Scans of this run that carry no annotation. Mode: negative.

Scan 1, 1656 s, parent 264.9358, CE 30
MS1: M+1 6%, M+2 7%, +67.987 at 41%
mass	Intensity
112.9847	100
152.8941	5
96.9689	5
96.9589	5
136.9093	5
50.0028	3

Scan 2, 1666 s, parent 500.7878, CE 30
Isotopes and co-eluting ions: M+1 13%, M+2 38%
mass	Intensity
91.5761	100
112.9846	87
94.3393	25
115.6209	24
122.3621	23
53.9901	22
83.4362	20
122.3521	20
63.7176	18
57.4037	18
63.5491	17
51.8346	17
62.3733	17
54.8815	17

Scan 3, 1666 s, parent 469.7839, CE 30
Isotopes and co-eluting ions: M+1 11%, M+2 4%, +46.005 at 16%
mass	Intensity
112.9851	100
304.8316	91
374.4025	86
77.1104	75

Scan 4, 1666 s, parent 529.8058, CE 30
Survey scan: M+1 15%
mass	Intensity
400.3855	100
174.9561	99
481.4862	98
385.6768	88
469.3548	88
473.8131	85

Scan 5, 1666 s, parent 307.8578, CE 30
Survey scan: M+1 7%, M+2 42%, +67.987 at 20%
mass	Intensity
103.9191	100
90.1051	39
197.0873	36
66.9288	35

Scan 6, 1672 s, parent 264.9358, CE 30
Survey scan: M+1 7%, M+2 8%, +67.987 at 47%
mass	Intensity
112.9847	100
152.8945	9
96.9588	6
254.2196	5
82.1181	5
171.8022	4
136.0014	4
94.8893	4
87.0924	4

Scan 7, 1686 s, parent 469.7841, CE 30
mass	Intensity
260.2058	100
168.8718	94
95.9980	80
62.9851	78

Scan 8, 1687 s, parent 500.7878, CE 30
mass	Intensity
112.9847	100
265.2303	35
72.9917	33
351.0744	32
230.1458	31
483.7175	29
416.7756	29
245.7474	29
82.0150	27
59.9728	26
131.9789	26

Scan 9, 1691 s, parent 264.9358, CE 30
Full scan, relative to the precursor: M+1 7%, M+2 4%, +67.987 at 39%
mass	Intensity
112.9848	100
96.9592	7
201.1542	5
108.9430	4
175.9458	4
128.9576	4
117.0011	4

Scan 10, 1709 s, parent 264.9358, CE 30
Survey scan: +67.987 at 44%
mass	Intensity
112.9847	100
96.9591	8
152.8944	7
104.9276	6
200.8968	5
61.9873	4
64.9865	4
144.1183	4

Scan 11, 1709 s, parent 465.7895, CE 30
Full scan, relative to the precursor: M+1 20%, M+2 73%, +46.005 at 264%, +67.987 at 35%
mass	Intensity
146.9382	100
169.0824	72
355.7242	65
257.0814	58

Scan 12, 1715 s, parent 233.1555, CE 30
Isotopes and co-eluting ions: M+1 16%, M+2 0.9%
mass	Intensity
233.1553	100
101.9237	2
116.9200	1
92.0697	1

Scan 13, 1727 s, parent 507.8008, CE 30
mass	Intensity
355.3223	100
190.9269	89
164.1509	76
306.3817	74
221.2323	69

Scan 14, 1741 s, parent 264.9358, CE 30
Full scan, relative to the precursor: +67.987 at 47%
mass	Intensity
112.9847	100
96.9589	5
196.2498	4
115.9749	4
92.9192	4

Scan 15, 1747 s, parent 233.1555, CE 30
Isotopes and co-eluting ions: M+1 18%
mass	Intensity
233.1552	100
101.9235	2
115.9198	2
100.9242	2
116.9197	1
164.9265	1

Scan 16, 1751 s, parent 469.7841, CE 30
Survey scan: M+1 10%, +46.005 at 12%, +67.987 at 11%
mass	Intensity
91.5754	100
404.8878	29
397.0271	26
166.3238	25
98.1852	24
61.8170	24
78.3670	22
86.6287	20
72.6182	20

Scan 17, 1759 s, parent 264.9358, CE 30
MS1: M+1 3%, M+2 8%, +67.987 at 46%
mass	Intensity
112.9848	100
61.9871	6
171.8282	5
152.8942	5
96.9586	5
174.8111	4
87.9893	4
122.9057	4

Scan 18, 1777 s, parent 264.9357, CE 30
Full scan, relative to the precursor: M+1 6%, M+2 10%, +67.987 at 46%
mass	Intensity
112.9848	100
61.9871	5
96.9589	5
84.0736	3

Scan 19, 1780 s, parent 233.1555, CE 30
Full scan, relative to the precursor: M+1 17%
mass	Intensity
233.1553	100
101.9234	3
96.9589	2
116.9199	1
99.9245	1
148.9525	1
107.9984	1
170.0096	1
100.9241	1
203.8802	1
107.0631	1
61.9359	1

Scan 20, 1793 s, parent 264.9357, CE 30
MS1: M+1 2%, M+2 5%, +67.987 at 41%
mass	Intensity
112.9848	100
240.7403	5
96.9588	5
219.8469	5
71.0878	4

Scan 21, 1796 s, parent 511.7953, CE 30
mass	Intensity
190.9283	100
146.9372	84
287.1193	78
322.2670	70
450.0316	70
216.0263	62
99.1183	59
58.9048	48

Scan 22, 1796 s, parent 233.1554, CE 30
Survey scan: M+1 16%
mass	Intensity
233.1552	100
101.9235	2
116.9197	2
127.9689	1
152.8147	1

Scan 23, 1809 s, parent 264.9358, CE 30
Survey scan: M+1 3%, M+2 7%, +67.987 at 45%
mass	Intensity
112.9848	100
61.9875	5
96.9590	5
152.8943	4
215.7800	4
61.9841	3

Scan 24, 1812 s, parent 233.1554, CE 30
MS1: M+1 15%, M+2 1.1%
mass	Intensity
233.1552	100
116.9195	2
101.9236	2
96.9590	2
60.9854	1
117.9175	1

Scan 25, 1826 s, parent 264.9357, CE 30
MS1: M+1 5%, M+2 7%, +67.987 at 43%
mass	Intensity
112.9847	100
96.9595	11
105.0884	4
56.9296	4
129.0176	4

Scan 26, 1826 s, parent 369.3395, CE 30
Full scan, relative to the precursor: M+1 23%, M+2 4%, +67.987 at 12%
mass	Intensity
369.3404	100
183.9132	58
323.3323	50
181.8974	29
342.0101	15
324.3348	14
166.9101	12
182.8698	10
350.1135	10
92.0713	9
70.0632	7

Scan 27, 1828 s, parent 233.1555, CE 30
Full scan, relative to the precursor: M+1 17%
mass	Intensity
233.1552	100
101.9236	2
100.9248	2
227.2063	1
96.9587	1
117.9175	1
116.9197	1
164.1985	1
207.1888	1
103.9192	1
200.8390	1
85.9288	1
188.9388	1

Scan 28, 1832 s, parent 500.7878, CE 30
mass	Intensity
112.9849	100
400.9896	14
207.1836	11
53.9700	11
69.0973	11

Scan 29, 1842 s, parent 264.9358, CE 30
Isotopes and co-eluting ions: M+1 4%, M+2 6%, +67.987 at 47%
mass	Intensity
112.9848	100
96.9593	8
152.8955	5
136.9087	5
222.7964	4
94.0241	3
61.9868	3
53.9567	3

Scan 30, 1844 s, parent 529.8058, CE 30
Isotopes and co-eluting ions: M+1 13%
mass	Intensity
238.1526	100
146.9380	90
306.3290	86
392.0559	85
56.9159	65

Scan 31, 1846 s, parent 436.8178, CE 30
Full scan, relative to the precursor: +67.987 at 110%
mass	Intensity
91.5733	100
183.9130	61
194.6066	43
269.9534	43
57.6252	39
180.4759	39
70.1102	38
344.0385	38
155.6020	38
74.2166	37
89.4615	37
57.8682	34
68.4230	33
51.7511	32

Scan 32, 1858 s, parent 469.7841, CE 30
mass	Intensity
67.0392	100
445.7672	98
92.0795	76
123.9464	74
51.9264	70

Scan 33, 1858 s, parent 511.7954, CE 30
mass	Intensity
146.9378	100
91.5772	85
269.3581	51
155.6911	48
273.4743	46
71.2827	45
252.4842	45
243.2454	44
90.5962	38
59.5089	36

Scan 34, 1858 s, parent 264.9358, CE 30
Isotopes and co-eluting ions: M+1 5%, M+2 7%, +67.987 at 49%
mass	Intensity
112.9848	100
96.9591	5
194.2277	4
152.8947	4
158.0040	3
61.9871	3
215.9448	3
108.9341	3
152.1864	3
101.1286	3

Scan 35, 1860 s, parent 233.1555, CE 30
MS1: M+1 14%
mass	Intensity
233.1553	100
100.9247	2
101.9237	1
103.9189	1
186.1654	1
85.9285	1

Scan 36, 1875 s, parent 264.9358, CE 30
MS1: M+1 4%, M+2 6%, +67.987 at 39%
mass	Intensity
112.9847	100
96.9592	8
61.9874	3
67.0363	3
95.9223	3
62.8869	3
64.0440	3

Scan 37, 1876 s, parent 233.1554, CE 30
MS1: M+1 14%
mass	Intensity
233.1553	100
101.9236	2
100.9251	1
96.9589	1
144.9429	1
60.0891	1
118.0649	1
123.0040	1
96.9686	1
76.9343	1

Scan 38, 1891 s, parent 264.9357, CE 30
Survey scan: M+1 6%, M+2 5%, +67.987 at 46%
mass	Intensity
112.9848	100
96.9589	9
152.8940	4
156.0776	3
88.9181	3

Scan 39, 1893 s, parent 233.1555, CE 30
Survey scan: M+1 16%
mass	Intensity
233.1553	100
101.9237	2
148.9516	2
100.9245	1
96.9589	1
96.1018	1
88.0284	1
103.9193	1

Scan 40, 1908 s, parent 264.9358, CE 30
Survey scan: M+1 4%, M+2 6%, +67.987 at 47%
mass	Intensity
112.9847	100
91.5751	8
96.9591	5
92.2477	3
53.3433	3
77.5247	3
63.7499	2

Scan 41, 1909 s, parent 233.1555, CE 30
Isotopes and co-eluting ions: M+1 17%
mass	Intensity
233.1553	100
96.9584	1
101.9236	1
62.0577	1
107.9928	1
181.1331	1
75.0939	1
63.0866	1

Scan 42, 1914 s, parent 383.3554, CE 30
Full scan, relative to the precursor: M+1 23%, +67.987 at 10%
mass	Intensity
383.3550	100
337.3494	53
338.3535	10
231.9326	7
187.9411	6
115.9196	3
365.3449	3
144.9227	2
182.9841	2
335.3338	2
258.0248	2
295.7067	2
133.0642	2
292.2611	2

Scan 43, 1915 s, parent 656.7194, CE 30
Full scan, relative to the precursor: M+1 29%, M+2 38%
mass	Intensity
634.2994	100
509.1422	93
448.2617	91
158.9176	87
316.9612	83
364.2664	80
105.0457	78

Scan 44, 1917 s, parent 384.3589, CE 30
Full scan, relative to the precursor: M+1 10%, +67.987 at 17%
mass	Intensity
337.3489	100
384.3581	93
338.3529	54
187.9417	17
183.9139	10
231.9311	9
139.9987	9
200.1429	8
264.7913	8
349.9618	8
317.3000	7
65.9541	7
119.0293	6

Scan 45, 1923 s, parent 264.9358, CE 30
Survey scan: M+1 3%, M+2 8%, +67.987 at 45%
mass	Intensity
112.9848	100
96.9590	6
152.8947	4
202.2535	3
113.9885	3
232.0682	3
74.9369	3
61.9872	2
52.9662	2
51.9243	2

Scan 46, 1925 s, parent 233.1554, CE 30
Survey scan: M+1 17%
mass	Intensity
233.1552	100
100.9249	2
101.9239	2
96.9593	2
115.9205	1
99.9247	1
127.8273	1
67.8944	1
165.0199	1

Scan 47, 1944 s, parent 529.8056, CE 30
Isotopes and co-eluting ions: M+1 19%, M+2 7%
mass	Intensity
67.0048	100
146.9390	98
169.1061	94
443.8492	92

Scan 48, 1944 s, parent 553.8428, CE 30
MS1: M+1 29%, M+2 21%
mass	Intensity
255.2341	100
297.2440	52
530.1507	52
515.6890	49
325.0559	47
245.8290	45
282.3075	44
279.8809	41
445.1179	41
67.9329	36

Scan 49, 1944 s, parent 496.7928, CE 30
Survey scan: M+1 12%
mass	Intensity
174.9566	100
146.9378	95
252.7159	93
115.9651	91
273.2044	84
226.9926	84
57.0390	70

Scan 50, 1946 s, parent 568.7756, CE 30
mass	Intensity
91.5735	100
112.9845	63
180.8990	26
309.6365	23
82.6323	22
72.0571	19
90.3782	19

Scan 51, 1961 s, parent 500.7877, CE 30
mass	Intensity
112.9847	100
91.5770	61
147.7182	15
207.3677	14
77.4917	14
60.4316	14
125.7280	13
71.0319	12
58.3080	12
58.3750	12
52.7261	11

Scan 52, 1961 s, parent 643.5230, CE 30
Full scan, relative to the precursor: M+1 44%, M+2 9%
mass	Intensity
124.0162	100
643.5201	62
468.2793	6
149.0366	4
78.0365	4

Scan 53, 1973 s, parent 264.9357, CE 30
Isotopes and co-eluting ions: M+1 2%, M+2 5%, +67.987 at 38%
mass	Intensity
112.9848	100
96.9592	6
61.9876	4
197.2155	4
128.9592	3
59.0325	2

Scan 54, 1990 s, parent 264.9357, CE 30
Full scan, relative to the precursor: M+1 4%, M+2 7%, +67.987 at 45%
mass	Intensity
112.9847	100
96.9589	4
243.2120	4
237.7906	3
219.8455	3
155.0787	3
61.0647	3
66.0431	3
57.0415	2

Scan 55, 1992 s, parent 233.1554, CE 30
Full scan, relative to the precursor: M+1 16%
mass	Intensity
233.1552	100
101.9235	3
116.9196	2
90.9151	1
99.0126	1

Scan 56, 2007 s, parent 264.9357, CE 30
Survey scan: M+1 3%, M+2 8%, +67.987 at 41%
mass	Intensity
112.9847	100
96.9588	5
113.9880	4
53.9084	3
128.9588	3

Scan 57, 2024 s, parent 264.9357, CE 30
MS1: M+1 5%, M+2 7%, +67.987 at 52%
mass	Intensity
112.9847	100
96.9592	5
180.9127	4
83.0602	3
118.1366	3
77.9485	3

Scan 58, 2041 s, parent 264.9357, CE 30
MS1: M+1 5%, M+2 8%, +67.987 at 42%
mass	Intensity
112.9848	100
96.9590	4
219.8466	4
170.0929	4
176.8674	3
113.9963	3
53.9312	3
61.9873	3

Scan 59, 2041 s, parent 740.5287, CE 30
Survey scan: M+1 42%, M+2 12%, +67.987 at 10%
mass	Intensity
279.2340	100
281.2497	73
740.5251	16
280.2374	12
279.2638	8
282.2513	6
455.2742	4
82.0549	4
145.9481	4
89.1139	4

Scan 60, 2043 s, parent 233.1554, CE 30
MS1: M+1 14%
mass	Intensity
233.1552	100
101.9236	1
100.9245	1
105.0088	1

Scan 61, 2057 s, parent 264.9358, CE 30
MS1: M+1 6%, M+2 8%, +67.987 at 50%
mass	Intensity
112.9847	100
96.9589	5
61.9872	5
156.0670	3
113.9883	3
105.0898	3
121.9884	3

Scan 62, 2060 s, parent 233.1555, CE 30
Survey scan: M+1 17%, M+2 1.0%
mass	Intensity
233.1553	100
101.9236	2
100.9251	1
199.8728	1
144.9421	1
155.1607	1
60.9792	1
126.9468	1
73.0538	1

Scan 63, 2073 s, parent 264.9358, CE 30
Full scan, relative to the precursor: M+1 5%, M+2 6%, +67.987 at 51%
mass	Intensity
112.9848	100
96.9591	6
61.9873	4
261.9695	3
216.8987	3
83.0689	3
74.0603	3
115.8372	3

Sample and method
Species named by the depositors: Reticulitermes speratus
MS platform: Q Exactive
Run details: tissue: King food; organism: Reticulitermes speratus; isolate: KF_MT548
Accession: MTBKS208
